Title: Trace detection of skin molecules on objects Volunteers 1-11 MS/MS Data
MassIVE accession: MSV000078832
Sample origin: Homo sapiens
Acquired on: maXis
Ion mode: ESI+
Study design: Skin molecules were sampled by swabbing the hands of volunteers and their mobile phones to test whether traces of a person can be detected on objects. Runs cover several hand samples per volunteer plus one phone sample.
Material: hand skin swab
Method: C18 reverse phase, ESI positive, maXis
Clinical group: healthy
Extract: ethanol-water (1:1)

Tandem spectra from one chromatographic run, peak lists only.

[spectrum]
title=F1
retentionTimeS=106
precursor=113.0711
Product m/z | abundance
---: | ---:
80.0778 | 23
86.0599 | 100
96.0821 | 28
113.0700 | 81

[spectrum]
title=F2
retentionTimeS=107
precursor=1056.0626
Product m/z | abundance
---: | ---:
114.1015 | 28
132.1231 | 37
135.0494 | 77
136.0752 | 19
649.7833 | 16
746.0841 | 4
791.4919 | 19
825.7455 | 13
880.6901 | 43
891.7975 | 28
902.9626 | 30
943.9313 | 22
943.9975 | 100
944.9782 | 29
945.0621 | 20
953.2851 | 12
969.8813 | 35
1043.2864 | 15

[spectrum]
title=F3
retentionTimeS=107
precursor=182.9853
Product m/z | abundance
---: | ---:
81.0686 | 42
96.9712 | 28
97.9707 | 30
101.9494 | 45
113.9656 | 36
116.9703 | 42
131.9792 | 46
140.9484 | 28
141.9568 | 43
142.9829 | 46
143.9951 | 63
156.1371 | 44
159.9450 | 32
159.9690 | 100
161.0991 | 44
162.0167 | 26
172.9701 | 49
179.9979 | 30

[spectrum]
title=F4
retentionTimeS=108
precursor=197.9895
Product m/z | abundance
---: | ---:
97.9924 | 28
134.9340 | 18
150.0494 | 37
153.0954 | 40
156.9629 | 25
158.9666 | 41
162.9371 | 21
173.1037 | 16
174.9723 | 100
175.0613 | 44
176.0178 | 21
176.9743 | 27
179.1080 | 39
197.9921 | 30

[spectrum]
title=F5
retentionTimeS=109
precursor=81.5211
Product m/z | abundance
---: | ---:
79.0171 | 100
80.0156 | 92

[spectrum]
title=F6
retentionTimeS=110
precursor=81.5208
Product m/z | abundance
---: | ---:
79.0151 | 100
79.5200 | 100

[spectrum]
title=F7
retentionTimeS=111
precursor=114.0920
Product m/z | abundance
---: | ---:
86.0601 | 18
114.0909 | 100

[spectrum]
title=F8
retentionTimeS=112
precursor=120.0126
Product m/z | abundance
---: | ---:
96.9929 | 14
106.0321 | 50
108.0424 | 46
120.0127 | 100

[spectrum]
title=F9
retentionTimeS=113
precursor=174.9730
Product m/z | abundance
---: | ---:
78.0935 | 33
106.9906 | 39
130.9987 | 26
156.9650 | 94
157.0856 | 28
158.0034 | 70
158.9732 | 9
170.9647 | 50
174.9697 | 100

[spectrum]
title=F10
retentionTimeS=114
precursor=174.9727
Product m/z | abundance
---: | ---:
106.9915 | 29
156.9597 | 65
157.9942 | 37
158.9707 | 18
174.9724 | 100

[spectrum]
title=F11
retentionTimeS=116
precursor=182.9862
Product m/z | abundance
---: | ---:
84.9589 | 38
97.9680 | 78
101.9514 | 100
114.9634 | 44
131.0394 | 54
141.9574 | 47
143.9890 | 44
148.9818 | 43
155.1024 | 42
155.1718 | 16
159.9716 | 31
181.0935 | 44

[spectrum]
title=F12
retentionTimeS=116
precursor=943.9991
Product m/z | abundance
---: | ---:
524.7536 | 14
627.2140 | 5
736.9797 | 11
826.8943 | 9
876.1567 | 18
895.0133 | 18
943.9915 | 100

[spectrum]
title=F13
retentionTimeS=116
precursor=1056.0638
Product m/z | abundance
---: | ---:
135.0493 | 29
136.0705 | 27
202.9254 | 5
569.3978 | 5
600.7465 | 37
636.0764 | 30
690.0596 | 21
718.6779 | 37
754.7083 | 29
790.6017 | 41
820.1252 | 44
852.6623 | 26
943.9946 | 100
945.0018 | 21
946.0219 | 27
950.5111 | 14
1006.0059 | 23
1013.9446 | 30

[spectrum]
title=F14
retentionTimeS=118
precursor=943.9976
Product m/z | abundance
---: | ---:
191.9630 | 15
368.8025 | 17
435.3538 | 25
514.2189 | 20
545.8089 | 19
612.6948 | 22
678.9866 | 25
687.8567 | 23
703.5046 | 18
735.0319 | 13
735.1505 | 26
768.2863 | 15
819.2883 | 7
849.9117 | 6
873.6154 | 11
879.2384 | 11
886.4302 | 9
944.0021 | 100

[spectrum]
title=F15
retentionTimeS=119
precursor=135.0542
Product m/z | abundance
---: | ---:
83.8917 | 2
84.9571 | 5
111.9889 | 8
113.1051 | 9
133.0276 | 2
135.0535 | 100

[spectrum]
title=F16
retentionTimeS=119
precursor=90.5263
Product m/z | abundance
---: | ---:
78.9004 | 19
79.0176 | 100
79.0736 | 9
87.9118 | 14
88.0216 | 93

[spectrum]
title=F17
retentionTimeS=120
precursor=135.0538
Product m/z | abundance
---: | ---:
74.9549 | 10
116.9575 | 11
124.9711 | 12
135.0535 | 100

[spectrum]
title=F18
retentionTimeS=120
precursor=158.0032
Product m/z | abundance
---: | ---:
90.9740 | 40
106.9936 | 38
111.0753 | 42
113.9634 | 20
116.9833 | 47
117.0693 | 21
125.0023 | 32
126.0473 | 39
127.9367 | 37
129.9966 | 37
133.9784 | 100
134.9454 | 32
157.9992 | 47

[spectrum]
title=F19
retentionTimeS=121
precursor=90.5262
Product m/z | abundance
---: | ---:
79.0174 | 87
79.6016 | 14
79.8644 | 16
80.2862 | 21
81.5206 | 40
88.0227 | 100
88.5882 | 23
90.5227 | 45

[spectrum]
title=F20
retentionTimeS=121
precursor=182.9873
Product m/z | abundance
---: | ---:
97.9923 | 47
98.9654 | 30
109.1012 | 71
113.9625 | 48
128.9759 | 41
133.9794 | 53
136.0822 | 37
140.0550 | 50
141.9560 | 100
145.9242 | 27
159.9713 | 77
160.9621 | 43
164.9641 | 27
164.9973 | 43
165.2043 | 22
166.0925 | 34
172.9643 | 51
180.0139 | 35

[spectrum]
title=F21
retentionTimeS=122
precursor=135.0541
Product m/z | abundance
---: | ---:
90.8829 | 15
98.0986 | 10
107.8893 | 13
121.0864 | 15
122.0183 | 9
123.9991 | 6
135.0526 | 100

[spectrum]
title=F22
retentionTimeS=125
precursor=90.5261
Product m/z | abundance
---: | ---:
79.0194 | 82
79.2116 | 17
79.5643 | 8
80.3307 | 20
88.0238 | 100

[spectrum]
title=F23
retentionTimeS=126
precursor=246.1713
Product m/z | abundance
---: | ---:
128.0672 | 26
136.0706 | 12
150.0664 | 20
173.1900 | 25
187.0895 | 29
201.1389 | 29
218.0899 | 38
229.0717 | 29
230.9327 | 31
243.9222 | 23
246.1726 | 100

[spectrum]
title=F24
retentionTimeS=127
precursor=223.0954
Product m/z | abundance
---: | ---:
84.9572 | 57
95.0827 | 71
132.0866 | 90
142.9746 | 62
151.8576 | 77
152.0929 | 100
159.9677 | 74
171.8942 | 100
178.9934 | 62
191.0027 | 69
198.1377 | 66
198.9575 | 61
200.9556 | 71
203.8303 | 74
204.9449 | 69
205.0560 | 71
221.1464 | 74
223.0983 | 82

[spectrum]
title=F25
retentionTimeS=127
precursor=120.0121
Product m/z | abundance
---: | ---:
78.9887 | 20
84.9627 | 18
97.0301 | 7
97.9905 | 11
102.9702 | 18
120.0109 | 100

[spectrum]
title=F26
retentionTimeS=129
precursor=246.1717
Product m/z | abundance
---: | ---:
85.0278 | 14
85.1131 | 8
125.9670 | 14
132.0272 | 16
135.0491 | 32
136.0590 | 16
139.0424 | 17
139.0752 | 16
147.1135 | 16
150.0566 | 20
187.0904 | 13
199.1805 | 14
206.9428 | 16
227.9301 | 18
232.0250 | 12
239.9347 | 22
240.1874 | 9
246.1703 | 100

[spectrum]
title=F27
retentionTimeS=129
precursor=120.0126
Product m/z | abundance
---: | ---:
78.9835 | 23
96.9889 | 5
101.9474 | 23
106.0360 | 28
107.0152 | 26
120.0087 | 100

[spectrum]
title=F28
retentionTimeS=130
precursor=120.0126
Product m/z | abundance
---: | ---:
79.0154 | 34
97.0301 | 37
101.9475 | 28
105.0860 | 5
120.0130 | 100

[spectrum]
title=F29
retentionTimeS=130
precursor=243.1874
Product m/z | abundance
---: | ---:
86.0939 | 55
101.0939 | 82
102.0942 | 67
128.1101 | 45
129.0980 | 73
187.0298 | 100
202.0342 | 49
205.9029 | 64
207.2206 | 83
208.0173 | 83
210.1454 | 77
222.0199 | 59
230.0663 | 67

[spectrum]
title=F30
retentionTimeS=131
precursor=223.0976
Product m/z | abundance
---: | ---:
81.0329 | 40
84.9591 | 39
118.9144 | 41
119.9577 | 45
134.9664 | 33
135.9432 | 44
139.0050 | 46
158.9983 | 32
164.9157 | 37
184.0067 | 60
188.0158 | 47
194.9453 | 41
198.9596 | 46
207.1439 | 57
210.1483 | 36
210.9448 | 58
211.0344 | 43
223.0982 | 100

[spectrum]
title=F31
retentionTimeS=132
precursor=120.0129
Product m/z | abundance
---: | ---:
96.9948 | 21
117.0113 | 31
120.0112 | 100

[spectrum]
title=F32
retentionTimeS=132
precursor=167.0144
Product m/z | abundance
---: | ---:
84.9572 | 30
120.9837 | 31
125.9836 | 100
136.0475 | 40
141.1162 | 12
143.9980 | 43
156.0353 | 39

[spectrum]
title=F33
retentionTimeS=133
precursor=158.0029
Product m/z | abundance
---: | ---:
88.9309 | 36
106.9965 | 49
116.8841 | 18
116.9740 | 27
117.0282 | 22
133.9778 | 73
134.0341 | 44
141.9582 | 28
156.2039 | 16
158.0043 | 100

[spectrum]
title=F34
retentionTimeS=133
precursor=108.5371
Product m/z | abundance
---: | ---:
86.0033 | 70
95.0050 | 100
95.0321 | 69

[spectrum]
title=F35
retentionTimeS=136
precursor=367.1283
Product m/z | abundance
---: | ---:
126.9398 | 32
137.0770 | 38
154.0985 | 37
219.8439 | 28
239.1682 | 51
277.1003 | 57
279.0943 | 28
286.9470 | 29
308.2571 | 48
310.9658 | 52
321.1255 | 100
323.1154 | 34
341.2270 | 38
341.8812 | 31
342.2307 | 32
347.1750 | 34
350.4140 | 30
365.1267 | 51

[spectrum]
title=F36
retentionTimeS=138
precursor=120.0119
Product m/z | abundance
---: | ---:
78.9888 | 42
96.9967 | 32
101.9514 | 35
106.0319 | 44
120.0108 | 100

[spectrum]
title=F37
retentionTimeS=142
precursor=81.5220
Product m/z | abundance
---: | ---:
79.0173 | 100
79.5341 | 23

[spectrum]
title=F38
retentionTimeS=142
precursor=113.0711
Product m/z | abundance
---: | ---:
86.0610 | 100
96.0938 | 27
98.0258 | 36
110.0151 | 47
110.0339 | 36

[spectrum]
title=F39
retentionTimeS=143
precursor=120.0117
Product m/z | abundance
---: | ---:
78.9835 | 38
96.9947 | 47
101.9534 | 37
106.0360 | 33
120.0108 | 100

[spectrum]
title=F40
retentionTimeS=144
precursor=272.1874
Product m/z | abundance
---: | ---:
86.1068 | 20
93.0093 | 13
115.0382 | 11
123.1150 | 17
123.8442 | 6
158.9680 | 14
177.0112 | 9
187.0269 | 18
188.9767 | 6
191.0356 | 11
235.2108 | 10
239.0913 | 10
272.1886 | 100

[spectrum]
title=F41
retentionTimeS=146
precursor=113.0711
Product m/z | abundance
---: | ---:
85.0635 | 46
86.0564 | 100
86.0665 | 85
102.0298 | 51
113.0671 | 75

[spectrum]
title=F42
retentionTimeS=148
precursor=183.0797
Product m/z | abundance
---: | ---:
97.9727 | 12
99.9492 | 11
115.9766 | 6
125.9871 | 14
134.9454 | 16
139.0377 | 13
139.1151 | 6
141.9632 | 27
141.9893 | 11
143.9918 | 13
145.0366 | 12
159.9735 | 18
161.0612 | 17
168.0025 | 16
169.0595 | 16
172.0559 | 12
181.0294 | 5
183.0758 | 100

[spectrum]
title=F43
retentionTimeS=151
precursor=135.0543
Product m/z | abundance
---: | ---:
104.1379 | 14
106.0319 | 23
115.9594 | 15
116.0001 | 5
131.8261 | 16
135.0535 | 100

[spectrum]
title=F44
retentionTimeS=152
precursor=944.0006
Product m/z | abundance
---: | ---:
340.9185 | 39
356.1709 | 48
378.8349 | 27
401.2412 | 54
410.2873 | 31
475.0104 | 29
562.8016 | 24
667.6539 | 23
773.2672 | 39
777.2986 | 100
814.4228 | 39
820.1484 | 33
836.1913 | 51
836.7378 | 42
838.9772 | 27
846.9865 | 33
886.7148 | 39
904.9778 | 30

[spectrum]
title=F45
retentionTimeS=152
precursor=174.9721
Product m/z | abundance
---: | ---:
98.0632 | 4
101.9675 | 27
114.9742 | 31
138.9345 | 35
152.9968 | 23
158.0040 | 25
158.1166 | 30
162.0167 | 21
162.1560 | 10
174.9704 | 100

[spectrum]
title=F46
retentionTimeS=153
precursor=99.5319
Product m/z | abundance
---: | ---:
79.0171 | 33
86.9986 | 23
88.0219 | 46
97.0261 | 100

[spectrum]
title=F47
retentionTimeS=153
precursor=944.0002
Product m/z | abundance
---: | ---:
239.1129 | 21
253.1052 | 17
281.1016 | 13
340.9259 | 13
479.7384 | 20
496.1512 | 26
535.8605 | 12
539.2358 | 12
587.8019 | 26
599.4218 | 22
621.8119 | 12
736.2894 | 13
803.2518 | 14
813.7932 | 17
818.1109 | 16
824.1577 | 19
883.8155 | 16
943.9951 | 100

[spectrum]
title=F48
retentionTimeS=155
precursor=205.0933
Product m/z | abundance
---: | ---:
181.0187 | 10
182.9774 | 7
182.9962 | 12
183.0759 | 23
184.0821 | 12
185.0764 | 10
186.9563 | 12
187.0079 | 9
193.0559 | 11
195.0507 | 14
205.0917 | 100

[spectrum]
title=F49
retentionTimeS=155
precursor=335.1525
Product m/z | abundance
---: | ---:
95.0808 | 9
136.0776 | 12
182.0531 | 9
203.1551 | 10
221.0340 | 6
247.0806 | 9
248.8391 | 7
290.1024 | 7
292.6861 | 5
294.9087 | 8
317.1391 | 14
317.9667 | 10
319.1487 | 8
322.0903 | 4
331.2095 | 7
331.9556 | 7
333.1548 | 12
335.1488 | 100

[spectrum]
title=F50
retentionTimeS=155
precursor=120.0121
Product m/z | abundance
---: | ---:
97.0241 | 8
117.5476 | 25
120.0129 | 100

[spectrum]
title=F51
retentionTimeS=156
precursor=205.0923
Product m/z | abundance
---: | ---:
163.9464 | 27
165.0841 | 47
205.0925 | 100

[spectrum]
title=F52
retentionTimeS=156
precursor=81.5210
Product m/z | abundance
---: | ---:
79.0169 | 100
79.7382 | 7

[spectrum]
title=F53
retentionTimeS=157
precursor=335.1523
Product m/z | abundance
---: | ---:
84.9113 | 18
185.1143 | 18
198.1265 | 17
231.8917 | 17
233.0380 | 9
240.8506 | 6
241.0420 | 16
256.9068 | 14
272.0752 | 12
293.2852 | 23
294.1032 | 14
313.9753 | 14
317.1415 | 15
333.1553 | 19
335.1501 | 100

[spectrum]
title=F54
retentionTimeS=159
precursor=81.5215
Product m/z | abundance
---: | ---:
79.0176 | 100
79.5165 | 24

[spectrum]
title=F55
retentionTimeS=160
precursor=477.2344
Product m/z | abundance
---: | ---:
143.1222 | 11
294.8681 | 10
312.8876 | 12
315.0656 | 8
317.8784 | 9
330.0598 | 9
335.7425 | 14
343.0669 | 8
346.9458 | 10
369.0629 | 7
378.8470 | 8
410.9367 | 12
422.9246 | 9
430.8513 | 14
435.3214 | 9
445.1822 | 10
445.2158 | 8
477.2324 | 100

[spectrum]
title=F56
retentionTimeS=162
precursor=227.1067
Product m/z | abundance
---: | ---:
126.9623 | 13
129.0618 | 8
133.0851 | 10
145.1181 | 7
161.0638 | 8
163.9592 | 7
164.1044 | 8
183.0851 | 13
184.9612 | 14
185.9677 | 6
186.9481 | 6
189.0393 | 8
196.0854 | 7
205.0881 | 9
210.0559 | 10
218.0988 | 11
218.9779 | 6
227.1040 | 100

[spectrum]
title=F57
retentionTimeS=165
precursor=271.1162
Product m/z | abundance
---: | ---:
124.9890 | 18
167.0012 | 34
177.0880 | 33
202.0284 | 28
207.8050 | 29
213.0383 | 28
229.0115 | 19
230.0299 | 32
230.1114 | 32
230.9357 | 26
231.9251 | 32
233.0775 | 26
235.1316 | 19
247.2260 | 30
249.0650 | 36
265.0386 | 26
269.2450 | 30
271.1191 | 100

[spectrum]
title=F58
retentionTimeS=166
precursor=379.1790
Product m/z | abundance
---: | ---:
109.9255 | 17
195.0285 | 21
209.2438 | 22
235.8916 | 16
243.0595 | 13
245.0200 | 14
253.0261 | 15
257.0663 | 26
272.1770 | 21
292.8937 | 16
302.7232 | 22
314.1833 | 18
319.1133 | 14
323.0727 | 24
361.1852 | 17
367.2232 | 13
377.1742 | 33
379.1800 | 100

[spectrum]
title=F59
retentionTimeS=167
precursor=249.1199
Product m/z | abundance
---: | ---:
145.1756 | 7
161.0638 | 7
167.0551 | 7
171.0321 | 8
174.0679 | 8
189.0424 | 14
196.0853 | 7
203.0729 | 8
203.9496 | 8
205.0930 | 15
218.9837 | 9
225.1244 | 8
227.1022 | 24
231.1231 | 8
233.0674 | 9
237.0598 | 8
242.1270 | 8
249.1181 | 100

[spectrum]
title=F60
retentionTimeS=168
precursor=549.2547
Product m/z | abundance
---: | ---:
115.9573 | 13
133.9676 | 13
150.9350 | 17
187.0677 | 17
232.8923 | 16
237.8199 | 19
279.1708 | 14
306.2770 | 14
362.1943 | 15
459.9773 | 20
481.2663 | 100
482.2625 | 19
483.2698 | 13
503.2422 | 25
504.2342 | 14
519.9629 | 13
526.9739 | 13
535.5059 | 15
